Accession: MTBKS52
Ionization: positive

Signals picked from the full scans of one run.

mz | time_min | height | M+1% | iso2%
469.877 | 16.73 | 2.6e1 | - | -
701.602 | 16.73 | 2.5e1 | - | -
626.139 | 16.73 | 1.8e1 | - | -
718.644 | 16.74 | 2.7e1 | - | -
485.315 | 16.74 | 2.3e1 | - | -
613.115 | 16.74 | 2.2e1 | - | -
679.539 | 16.74 | 2.2e1 | - | -
616.090 | 16.74 | 2.0e1 | - | -
624.147 | 16.74 | 4.7e1 | - | -
524.471 | 16.74 | 4.5e1 | 52 | -
674.589 | 16.74 | 4.5e1 | - | -
540.490 | 16.74 | 3.8e1 | - | -
510.463 | 16.74 | 2.7e1 | - | -
680.530 | 16.74 | 2.5e1 | - | -
509.418 | 16.74 | 2.4e1 | - | -
684.569 | 16.74 | 2.2e1 | - | -
519.426 | 16.74 | 1.8e1 | - | -
171.147 | 16.74 | 1.1e1 | - | -
631.533 | 16.75 | 4.3e1 | - | -
641.513 | 16.75 | 2.8e1 | - | -
182.184 | 16.75 | 2.5e1 | - | -
570.543 | 16.75 | 2.0e1 | - | -
602.509 | 16.76 | 5.0e1 | - | -
690.608 | 16.76 | 4.5e1 | - | -
441.274 | 16.76 | 3.1e1 | - | -
692.613 | 16.77 | 4.3e1 | - | -
661.572 | 16.77 | 3.2e1 | - | -
146.980 | 16.77 | 3.2e1 | - | -
700.591 | 16.77 | 2.9e1 | - | -
547.439 | 16.77 | 2.2e1 | - | -
112.091 | 16.77 | 1.9e1 | - | -
326.857 | 16.77 | 1.5e1 | - | -
774.682 | 16.77 | 1.1e1 | - | -
616.512 | 16.78 | 5.0e1 | - | -
579.515 | 16.78 | 4.4e1 | - | -
587.475 | 16.78 | 2.8e1 | - | -
338.320 | 16.78 | 2.2e1 | - | -
401.905 | 16.78 | 2.1e1 | - | -
506.428 | 16.78 | 2.0e1 | - | -
532.449 | 16.78 | 1.9e1 | - | -
621.561 | 16.79 | 4.4e1 | - | -
803.476 | 16.79 | 3.4e1 | - | -
714.613 | 16.79 | 2.7e1 | - | -
510.455 | 16.79 | 2.7e1 | - | -
689.597 | 16.79 | 2.1e1 | - | -
103.962 | 16.79 | 1.7e1 | - | -
279.149 | 16.79 | 1.6e1 | - | -
627.632 | 16.79 | 1.0e1 | - | -
576.504 | 16.79 | 4.7e1 | - | -
692.622 | 16.79 | 4.6e1 | - | -
649.578 | 16.79 | 4.2e1 | - | -
647.560 | 16.79 | 3.5e1 | - | -
399.290 | 16.79 | 2.9e1 | - | -
537.865 | 16.79 | 1.5e1 | - | -
550.481 | 16.80 | 5.2e1 | - | -
555.524 | 16.80 | 2.1e1 | - | -
729.664 | 16.80 | 1.3e1 | - | -
112.018 | 16.80 | 1.2e1 | - | -
658.561 | 16.81 | 4.6e1 | - | -
591.502 | 16.81 | 4.5e1 | - | -
562.484 | 16.81 | 4.4e1 | - | -
603.508 | 16.81 | 3.8e1 | - | -
430.881 | 16.81 | 3.7e1 | - | -
586.481 | 16.81 | 2.9e1 | - | -
217.098 | 16.81 | 1.9e1 | - | -
427.260 | 16.82 | 4.5e1 | - | -
215.118 | 16.82 | 4.3e1 | - | -
617.513 | 16.82 | 4.1e1 | - | -
600.499 | 16.82 | 3.1e1 | - | -
564.503 | 16.83 | 5.6e1 | - | -
635.562 | 16.83 | 3.7e1 | - | -
643.540 | 16.83 | 3.5e1 | - | -
607.541 | 16.84 | 5.8e1 | - | -
680.632 | 16.84 | 4.1e1 | - | -
546.459 | 16.84 | 2.6e1 | - | -
590.507 | 16.85 | 5.3e1 | - | -
595.536 | 16.85 | 3.9e1 | - | -
487.326 | 16.85 | 2.0e1 | - | -
605.845 | 16.85 | 1.6e1 | - | -
326.868 | 16.85 | 1.2e1 | - | -
554.519 | 16.85 | 5.4e1 | - | -
619.545 | 16.85 | 4.4e1 | - | -
623.575 | 16.85 | 4.3e1 | - | -
304.956 | 16.85 | 2.8e1 | - | -
746.674 | 16.85 | 2.2e1 | - | -
558.432 | 16.85 | 2.0e1 | - | -
726.621 | 16.85 | 1.8e1 | - | -
498.862 | 16.85 | 1.4e1 | - | -
273.157 | 16.86 | 5.0e1 | - | -
656.551 | 16.86 | 2.7e1 | - | -
682.561 | 16.86 | 2.4e1 | - | -
355.251 | 16.86 | 1.9e1 | - | -
674.591 | 16.87 | 4.8e1 | - | -
688.595 | 16.87 | 4.5e1 | - | -
633.547 | 16.87 | 4.0e1 | - | -
667.556 | 16.87 | 2.8e1 | - | -
538.490 | 16.88 | 4.2e1 | - | -
614.495 | 16.88 | 3.5e1 | - | -
672.567 | 16.88 | 3.5e1 | - | -
645.539 | 16.88 | 3.4e1 | - | -
601.487 | 16.88 | 3.4e1 | - | -
665.623 | 16.88 | 2.5e1 | - | -
567.310 | 16.88 | 2.0e1 | - | -
679.626 | 16.88 | 1.9e1 | - | -
644.541 | 16.89 | 4.3e1 | - | -
549.466 | 16.89 | 3.5e1 | - | -
530.426 | 16.89 | 1.6e1 | - | -
652.598 | 16.90 | 4.6e1 | - | -
702.611 | 16.90 | 3.9e1 | - | -
597.545 | 16.90 | 2.9e1 | - | -
496.446 | 16.90 | 2.2e1 | - | -
527.482 | 16.90 | 1.4e1 | - | -
662.595 | 16.90 | 5.7e1 | - | -
602.499 | 16.90 | 4.5e1 | - | -
567.507 | 16.90 | 3.9e1 | - | -
522.459 | 16.90 | 3.3e1 | - | -
587.477 | 16.90 | 2.9e1 | - | -
508.443 | 16.90 | 2.8e1 | - | -
615.507 | 16.90 | 2.8e1 | - | -
696.570 | 16.90 | 2.8e1 | - | -
550.491 | 16.91 | 5.6e1 | - | -
616.522 | 16.91 | 5.2e1 | - | -
670.568 | 16.91 | 3.6e1 | - | -
589.496 | 16.91 | 3.2e1 | - | -
520.434 | 16.91 | 2.8e1 | - | -
537.480 | 16.91 | 2.8e1 | - | -
383.253 | 16.91 | 1.9e1 | - | -
415.257 | 16.91 | 1.9e1 | - | -
676.611 | 16.92 | 5.7e1 | - | -
674.583 | 16.92 | 4.7e1 | - | -
562.475 | 16.92 | 4.2e1 | - | -
651.579 | 16.92 | 4.0e1 | - | -
538.115 | 16.92 | 3.9e1 | - | -
523.452 | 16.92 | 2.4e1 | - | -
740.629 | 16.92 | 1.8e1 | - | -
391.259 | 16.93 | 4.5e1 | - | -
692.646 | 16.93 | 3.6e1 | - | -
663.586 | 16.93 | 3.3e1 | - | -
542.075 | 16.93 | 3.1e1 | - | -
533.434 | 16.93 | 2.9e1 | - | -
684.569 | 16.93 | 2.9e1 | - | -
542.515 | 16.93 | 2.2e1 | - | -
102.094 | 16.93 | 2.1e1 | - | -
444.311 | 16.93 | 1.3e1 | - | -
399.285 | 16.94 | 4.1e1 | - | -
645.528 | 16.94 | 4.1e1 | - | -
548.470 | 16.94 | 3.8e1 | - | -
700.597 | 16.94 | 3.4e1 | - | -
112.091 | 16.94 | 2.7e1 | - | -
487.335 | 16.94 | 2.4e1 | - | -
511.459 | 16.94 | 1.8e1 | - | -
111.024 | 16.94 | 9.1e0 | - | -
650.598 | 16.95 | 5.8e1 | - | -
563.472 | 16.95 | 3.5e1 | - | -
760.647 | 16.95 | 2.3e1 | - | -
712.610 | 16.95 | 1.9e1 | - | -
326.858 | 16.95 | 1.6e1 | - | -
539.107 | 16.95 | 1.4e1 | - | -
414.242 | 16.96 | 4.2e1 | - | -
561.466 | 16.96 | 3.1e1 | - | -
362.907 | 16.96 | 3.0e1 | - | -
651.618 | 16.96 | 2.8e1 | - | -
534.447 | 16.96 | 2.6e1 | - | -
492.415 | 16.96 | 1.8e1 | - | -
609.546 | 16.96 | 4.8e1 | - | -
635.571 | 16.96 | 4.8e1 | - | -
698.584 | 16.96 | 3.6e1 | - | -
614.512 | 16.96 | 3.1e1 | - | -
669.544 | 16.96 | 2.6e1 | - | -
442.283 | 16.96 | 1.4e1 | - | -
595.538 | 16.97 | 5.8e1 | - | -
554.505 | 16.97 | 5.7e1 | - | -
593.523 | 16.97 | 4.8e1 | - | -
660.567 | 16.97 | 4.8e1 | - | -
607.538 | 16.97 | 4.8e1 | - | -
619.540 | 16.97 | 3.9e1 | - | -
577.495 | 16.97 | 3.3e1 | - | -
686.584 | 16.97 | 2.9e1 | - | -
691.648 | 16.97 | 1.9e1 | - | -
506.420 | 16.97 | 1.6e1 | - | -
630.540 | 16.98 | 5.7e1 | - | -
590.507 | 16.98 | 5.2e1 | - | -
581.528 | 16.98 | 3.9e1 | - | -
430.881 | 16.98 | 3.3e1 | - | -
682.557 | 16.98 | 3.1e1 | - | -
498.866 | 16.98 | 1.9e1 | - | -
678.600 | 16.99 | 4.9e1 | - | -
602.512 | 16.99 | 4.5e1 | - | -
540.512 | 16.99 | 3.9e1 | - | -
720.649 | 16.99 | 3.5e1 | - | -
512.472 | 16.99 | 2.8e1 | - | -
519.417 | 16.99 | 1.9e1 | - | -
566.508 | 17.00 | 5.8e1 | - | -
628.517 | 17.00 | 4.1e1 | - | -
560.466 | 17.00 | 3.4e1 | - | -
661.597 | 17.00 | 3.1e1 | - | -
186.146 | 17.00 | 1.9e1 | - | -
610.574 | 17.01 | 5.6e1 | - | -
931.408 | 17.01 | 5.5e1 | - | -
616.528 | 17.01 | 4.8e1 | - | -
